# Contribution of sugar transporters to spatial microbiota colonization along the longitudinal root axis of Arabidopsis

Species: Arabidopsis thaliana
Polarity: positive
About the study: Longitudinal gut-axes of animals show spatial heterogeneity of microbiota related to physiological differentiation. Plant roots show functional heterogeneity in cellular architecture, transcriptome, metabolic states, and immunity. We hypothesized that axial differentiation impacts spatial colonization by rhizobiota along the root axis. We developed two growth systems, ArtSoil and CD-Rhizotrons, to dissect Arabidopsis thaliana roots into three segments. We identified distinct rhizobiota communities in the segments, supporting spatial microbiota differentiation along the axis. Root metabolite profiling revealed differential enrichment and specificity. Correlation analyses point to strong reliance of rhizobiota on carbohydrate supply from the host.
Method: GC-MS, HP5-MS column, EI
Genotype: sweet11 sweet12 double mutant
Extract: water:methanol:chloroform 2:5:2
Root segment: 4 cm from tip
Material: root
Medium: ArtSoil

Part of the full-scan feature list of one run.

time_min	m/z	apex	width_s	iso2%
14.39	415.0	1.6e3	1	-
14.39	341.0	2.1e3	2	-
14.39	204.0	1.9e3	3	-
14.39	208.9	1.6e3	3	-
14.40	335.1	3.2e3	2	-
14.40	219.0	1.7e3	2	-
14.41	107.0	1.5e3	17	-
14.42	345.1	1.8e3	2	-
14.42	195.0	1.8e3	2	-
14.43	389.0	2.2e3	2	21
14.43	156.0	1.1e4	2	-
14.43	343.0	4.9e3	2	-
14.43	156.8	3.6e3	2	-
14.43	266.9	1.5e3	4	-
14.43	249.0	4.1e3	2	-
14.43	311.0	2.2e3	2	-
14.43	344.1	2.2e3	2	-
14.43	312.9	1.5e3	2	-
14.44	253.0	3.8e3	2	-
14.44	228.0	2.7e3	2	-
14.44	213.0	1.5e3	2	-
14.47	241.0	2.2e3	2	-
14.47	204.1	8.5e3	2	-
14.47	191.1	8.5e3	2	14
14.47	110.0	8.0e3	2	-
14.47	129.0	5.6e3	2	-
14.47	169.0	2.6e3	2	-
14.47	203.0	1.7e3	2	-
14.48	361.1	8.8e3	2	20
14.48	243.1	2.7e3	2	-
14.48	319.1	2.1e3	1	22
14.48	271.0	2.0e3	1	24
14.48	331.1	4.2e3	2	24
14.48	215.1	2.0e3	2	-
14.53	319.1	1.6e3	2	-
14.53	133.0	1.3e4	2	-
14.53	204.1	7.1e3	2	-
14.53	89.0	5.3e3	2	-
14.53	336.1	2.3e3	2	-
14.53	262.0	2.2e3	2	-
14.53	114.0	2.1e3	2	-
14.53	205.1	1.2e4	2	-
14.53	117.0	8.8e3	2	-
14.53	191.0	7.6e3	2	-
14.53	129.0	6.4e3	2	-
14.53	172.0	6.0e3	2	-
14.53	173.0	5.5e3	3	-
14.53	263.1	4.3e3	2	26
14.53	231.0	3.8e3	2	-
14.53	291.1	3.6e3	2	-
14.53	256.0	2.4e3	2	-
14.53	84.0	2.4e3	3	-
14.53	119.0	2.0e3	3	-
14.53	334.1	1.9e3	2	-
14.53	276.1	1.9e3	2	-
14.53	174.0	1.8e3	2	-
14.53	288.1	1.5e3	3	-
14.53	145.0	1.5e3	2	-
14.54	189.0	1.2e4	2	-
14.54	364.2	1.0e4	2	20
14.54	335.1	5.9e3	2	-
14.54	201.0	4.7e3	2	-
14.54	202.1	3.3e3	2	-
14.54	216.1	2.3e3	2	-
14.54	175.0	2.2e3	2	-
14.54	203.0	1.9e3	2	-
14.54	177.0	1.7e3	2	-
14.54	163.0	2.1e3	2	-
14.54	244.1	2.1e3	2	-
14.54	230.0	1.8e3	2	-
14.58	292.1	9.2e3	2	16
14.58	220.1	3.8e3	2	-
14.58	345.1	1.9e3	2	-
14.59	219.1	1.1e4	3	-
14.59	275.1	1.1e4	2	-
14.59	305.1	8.4e3	2	-
14.59	247.1	7.9e3	2	14
14.59	276.1	3.9e3	2	-
14.59	365.2	3.8e3	3	-
14.59	163.0	2.0e3	4	-
14.59	233.0	1.6e3	2	-
14.59	301.1	1.5e3	2	-
14.59	129.0	7.2e3	3	-
14.59	157.0	6.9e3	2	-
14.59	306.1	3.0e3	2	-
14.59	435.1	2.0e3	2	-
14.59	85.0	1.7e3	3	-
14.59	192.0	1.6e3	3	-
14.59	169.0	1.5e3	2	-
14.59	155.0	1.5e3	2	-
14.59	131.0	1.1e4	3	-
14.59	130.0	7.4e3	2	-
14.59	132.0	4.2e3	2	-
14.59	99.0	3.9e3	2	-
14.59	143.0	3.2e3	3	-
14.59	102.0	3.1e3	3	-
14.59	359.1	2.7e3	2	-
14.59	242.1	2.6e3	2	-
14.59	135.0	2.5e3	3	-
14.59	215.0	2.3e3	2	-
14.59	318.0	2.3e3	2	-
14.59	361.1	1.9e3	2	17
14.59	257.1	1.8e3	2	-
14.60	261.1	1.5e4	2	-
14.60	201.1	1.4e4	2	-
14.60	171.1	1.2e4	2	-
14.60	133.0	1.2e4	3	-
14.60	146.1	1.0e4	2	-
14.60	173.0	9.2e3	2	-
14.60	204.1	8.3e3	3	-
14.60	245.1	8.2e3	2	-
14.60	330.1	7.0e3	2	-
14.60	334.1	6.8e3	2	-
14.60	190.1	6.7e3	2	-
14.60	72.1	5.8e3	2	-
14.60	258.1	5.6e3	2	-
14.60	174.0	5.5e3	2	-
14.60	159.0	4.2e3	2	-
14.60	101.0	4.2e3	3	-
14.60	259.1	4.1e3	2	-
14.60	317.1	4.1e3	2	-
14.60	335.1	4.1e3	3	-
14.60	158.0	3.1e3	2	-
14.60	115.0	3.1e3	2	-
14.60	175.0	2.8e3	3	-
14.60	229.1	2.5e3	2	-
14.60	186.0	2.3e3	2	-
14.60	260.0	2.2e3	2	-
14.60	302.1	2.1e3	2	-
14.60	329.1	1.8e3	2	-
14.60	271.0	1.8e3	2	-
14.60	119.0	1.7e3	4	-
14.60	304.0	1.7e3	2	-
14.60	200.0	1.6e3	2	-
14.60	197.0	1.6e3	2	-
14.60	198.0	1.5e3	2	-
14.60	316.1	1.0e4	2	-
14.60	117.0	9.6e3	3	-
14.60	357.1	8.7e3	2	-
14.60	356.1	7.0e3	1	-
14.60	244.1	7.0e3	2	-
14.60	172.1	6.8e3	2	-
14.60	202.0	5.3e3	2	-
14.60	116.0	4.4e3	2	-
14.60	303.1	4.2e3	2	-
14.60	358.2	3.8e3	1	-
14.60	203.0	3.2e3	2	-
14.60	246.1	3.0e3	2	-
14.60	289.1	2.3e3	2	-
14.60	86.0	2.2e3	2	-
14.60	230.0	2.2e3	2	-
14.60	315.1	2.1e3	2	-
14.60	216.1	2.0e3	2	-
14.60	288.1	2.0e3	2	-
14.60	145.0	1.5e3	3	-
14.60	113.0	1.5e3	4	-
14.60	118.0	1.7e3	3	-
14.60	144.0	1.5e3	2	-
14.61	262.1	7.6e3	3	-
14.61	84.0	4.0e3	3	-
14.61	231.1	3.1e3	3	-
14.61	142.0	2.1e3	3	-
14.61	191.1	7.5e3	3	-
14.61	89.0	5.4e3	3	-
14.61	114.0	3.6e3	3	-
14.61	336.1	2.2e3	3	16
14.61	291.1	2.2e3	3	-
14.61	279.1	1.9e3	2	-
14.61	277.1	1.3e4	2	-
14.61	364.2	9.1e3	2	-
14.61	263.1	5.0e3	2	23
14.61	278.1	4.2e3	2	-
14.61	554.3	1.7e3	2	-
14.62	366.1	1.8e3	3	-
14.64	518.3	7.4e3	2	-
14.64	428.2	4.7e3	2	-
14.64	519.3	4.2e3	2	14
14.64	429.1	2.5e3	2	-
14.64	403.1	1.9e3	2	-
14.64	503.2	1.8e3	2	-
14.64	430.2	1.6e3	2	-
14.65	160.0	3.3e3	2	-
14.65	319.1	8.3e3	2	18
14.67	303.1	2.6e3	2	-
14.69	379.1	2.8e3	2	-
14.70	295.1	2.5e3	2	20
14.70	146.1	4.3e3	3	-
14.74	66.0	4.7e3	7	-
14.75	61.0	3.6e3	3	-
14.75	348.1	1.7e3	2	-
14.75	153.0	1.7e3	2	-
14.75	181.0	1.5e3	2	-
14.75	279.1	1.3e4	2	-
14.75	247.1	1.2e4	2	-
14.75	128.1	1.2e4	2	-
14.75	132.0	9.6e3	2	-
14.75	304.1	7.9e3	2	-
14.75	88.0	6.5e3	2	-
14.75	214.1	6.4e3	2	-
14.75	113.0	6.3e3	2	-
14.75	144.0	6.2e3	2	-
14.75	126.0	6.1e3	3	-
14.75	248.1	5.3e3	2	-
14.75	86.0	4.9e3	2	-
14.75	67.0	4.6e3	2	-
14.75	141.0	4.6e3	2	-
14.75	168.0	4.1e3	2	-
14.75	391.1	3.7e3	2	-
14.75	286.1	3.7e3	2	-
14.75	257.1	3.5e3	2	-
14.75	360.1	3.5e3	2	22
14.75	71.0	3.3e3	3	-
14.75	152.0	3.2e3	2	-
14.75	196.0	3.2e3	2	-
14.75	171.0	2.8e3	3	-
14.75	254.1	2.7e3	2	-
14.75	272.0	2.6e3	2	-
14.75	107.0	2.5e3	3	-
14.75	184.0	2.5e3	2	-
14.75	112.0	2.5e3	2	-
14.75	379.1	2.2e3	2	-
14.75	110.0	2.1e3	2	-
14.75	381.1	2.0e3	2	24
14.75	315.1	2.0e3	2	-
14.75	289.0	1.7e3	2	-
14.75	295.1	1.6e3	2	-
14.75	273.1	1.6e3	2	-
14.75	199.0	1.5e3	2	-
14.75	142.0	1.4e4	2	-
14.75	243.1	1.4e4	2	-
14.75	215.1	1.4e4	2	-
14.75	83.1	1.3e4	2	-
14.75	202.1	1.3e4	2	-
14.75	116.1	1.2e4	2	-
14.75	127.0	1.2e4	4	-
14.75	344.1	1.2e4	2	-
14.75	115.0	1.1e4	2	-
14.75	245.1	1.1e4	2	-
14.75	256.1	1.1e4	2	-
14.75	332.2	1.1e4	2	-
14.75	302.1	1.1e4	2	-
14.75	268.1	1.0e4	2	-
14.75	333.1	9.8e3	2	-
14.75	265.1	9.2e3	2	16
14.75	270.1	8.5e3	2	-
14.75	174.1	8.4e3	2	-
14.75	358.2	8.3e3	2	-
14.75	169.0	7.6e3	2	-
14.75	345.2	7.5e3	2	-
14.75	260.1	7.0e3	2	-
14.75	228.1	7.0e3	2	-
14.75	82.0	6.7e3	2	-
14.75	259.1	6.6e3	2	-
14.75	242.1	6.6e3	2	-
14.75	330.1	6.1e3	2	-
14.75	240.1	6.0e3	2	-
14.75	448.2	6.0e3	2	-
14.75	187.0	6.0e3	2	-
14.75	188.1	5.8e3	2	-
14.75	99.0	5.6e3	2	-
14.75	200.1	5.5e3	2	-
14.75	336.1	5.4e3	2	15
14.75	87.0	5.3e3	2	-
14.75	334.1	5.2e3	2	-
14.75	151.0	5.2e3	2	-
14.75	170.0	5.0e3	2	-
14.75	317.1	4.7e3	2	-
14.75	261.1	4.7e3	2	-
14.75	303.1	4.6e3	2	-
14.75	290.1	4.6e3	2	-
14.75	389.2	4.4e3	2	-
14.75	85.0	4.1e3	2	-
14.75	198.0	3.9e3	2	-
14.75	271.1	3.8e3	2	-
14.75	70.0	3.6e3	2	-
14.75	97.0	3.4e3	2	-
14.75	346.1	3.3e3	2	-
14.75	393.2	3.0e3	2	-
14.75	154.0	3.0e3	2	-
14.75	111.0	3.0e3	2	-
14.75	185.0	2.8e3	2	-
14.75	350.1	2.6e3	2	-
14.75	523.3	2.6e3	2	-
14.75	434.2	2.6e3	2	-
14.75	140.0	2.5e3	2	-
14.75	480.3	2.5e3	2	-
14.75	98.0	2.3e3	2	-
14.75	180.0	2.3e3	2	-
14.75	450.2	2.3e3	2	14
14.75	258.0	2.2e3	2	-
14.75	81.0	2.2e3	3	-
14.75	182.0	2.1e3	2	-
14.75	249.0	2.1e3	2	-
14.75	288.1	2.1e3	2	-
14.75	422.2	2.0e3	2	23
14.75	314.1	2.0e3	2	-
14.75	392.2	1.9e3	2	-
14.75	68.0	1.9e3	2	-
14.75	363.2	1.8e3	2	-
14.75	405.1	1.7e3	3	-
14.75	284.1	1.6e3	2	-
14.75	227.0	1.5e3	2	-
14.76	464.2	1.3e4	2	-
14.76	331.1	7.9e3	2	-
14.76	390.2	7.6e3	2	-
14.76	84.0	4.7e3	2	-
14.76	554.3	4.2e3	2	-
14.76	342.1	4.1e3	2	-
14.76	359.1	4.1e3	2	-
14.76	316.1	4.0e3	2	-
14.76	432.2	3.7e3	2	-
14.76	155.0	3.7e3	2	-
14.76	328.1	3.5e3	2	-
14.76	241.1	3.5e3	2	-
14.76	433.2	3.3e3	2	-
14.76	420.1	2.4e3	2	-
14.76	237.0	2.3e3	2	-
14.76	335.1	2.2e3	2	-
14.76	347.1	2.0e3	2	-
14.76	435.2	1.7e3	2	-
14.76	408.1	1.7e3	2	-
14.76	421.2	1.6e3	2	-
14.76	351.1	1.6e3	2	-
14.80	174.1	4.0e3	2	-
14.80	317.1	2.6e3	2	-
14.81	518.3	4.0e3	2	22
14.81	188.0	5.5e3	2	-
14.81	428.1	2.5e3	2	-
14.81	403.1	2.1e3	2	-
14.81	273.0	2.9e3	2	-
14.82	172.0	3.5e3	2	-
14.82	243.0	2.2e3	3	-
14.82	258.0	1.7e3	2	-
14.82	303.1	5.2e3	2	-
14.82	154.0	2.3e3	2	-
14.82	406.1	2.0e3	2	27
14.82	185.0	1.8e3	2	-
14.83	110.0	6.7e3	2	-
14.83	271.0	1.8e3	2	-
14.83	331.1	1.8e3	4	-
14.83	292.0	1.6e3	2	-
14.83	169.0	1.5e3	2	-
14.83	218.1	7.8e3	2	-
14.83	361.1	2.8e3	2	-
14.83	241.0	1.5e3	2	-
14.88	299.2	8.4e3	2	-
14.88	132.0	4.3e3	2	-
14.90	294.1	1.9e3	2	-
14.90	249.0	1.5e3	2	-
14.90	324.1	2.6e3	2	15
14.90	265.0	1.8e3	2	-
14.90	293.1	4.4e3	2	-
14.90	96.0	2.1e3	3	-
14.90	99.0	1.6e3	3	-
14.90	210.0	1.6e3	2	-
14.90	88.0	1.6e3	2	-
14.91	131.0	1.3e4	2	-
14.91	130.0	8.6e3	2	-
14.91	100.0	6.8e3	2	-
14.91	143.0	6.5e3	2	-
14.91	177.1	6.2e3	2	-
14.91	101.0	5.8e3	2	-
14.91	308.1	5.6e3	2	-
14.91	203.1	4.9e3	2	-
14.91	186.0	4.7e3	2	-
14.91	175.0	4.3e3	2	-
14.91	243.1	3.4e3	2	-
14.91	169.0	3.2e3	2	-
14.91	242.1	3.2e3	2	-
14.91	145.0	2.8e3	4	-
14.91	215.0	2.7e3	2	-
14.91	115.0	2.2e3	3	-
14.91	128.0	1.9e3	3	-
14.91	304.1	1.9e3	2	-
14.91	270.0	1.9e3	2	-
14.91	187.0	1.8e3	2	-
14.91	333.1	1.7e3	2	-
14.91	113.0	1.6e3	3	-
14.91	174.0	1.5e3	2	-
14.91	303.1	1.5e3	1	-
14.91	464.2	1.5e3	2	-
14.91	151.0	1.5e3	2	-
14.91	191.1	1.4e4	2	15
14.91	277.1	1.4e4	2	-
14.91	291.1	1.4e4	2	-
14.91	201.1	1.3e4	2	-
14.91	305.1	1.3e4	2	-
14.91	230.1	1.0e4	2	-
14.91	235.1	9.5e3	2	16
14.91	221.1	7.8e3	2	14
14.91	190.0	7.3e3	2	-
14.91	231.1	7.1e3	2	-
14.91	163.0	6.9e3	2	14
14.91	234.1	6.3e3	2	-
14.91	268.1	5.9e3	2	-
14.91	214.1	5.8e3	2	-
14.91	274.1	4.9e3	2	-
14.91	278.1	4.7e3	2	-
14.91	172.0	4.3e3	2	-
14.91	376.2	4.3e3	2	18
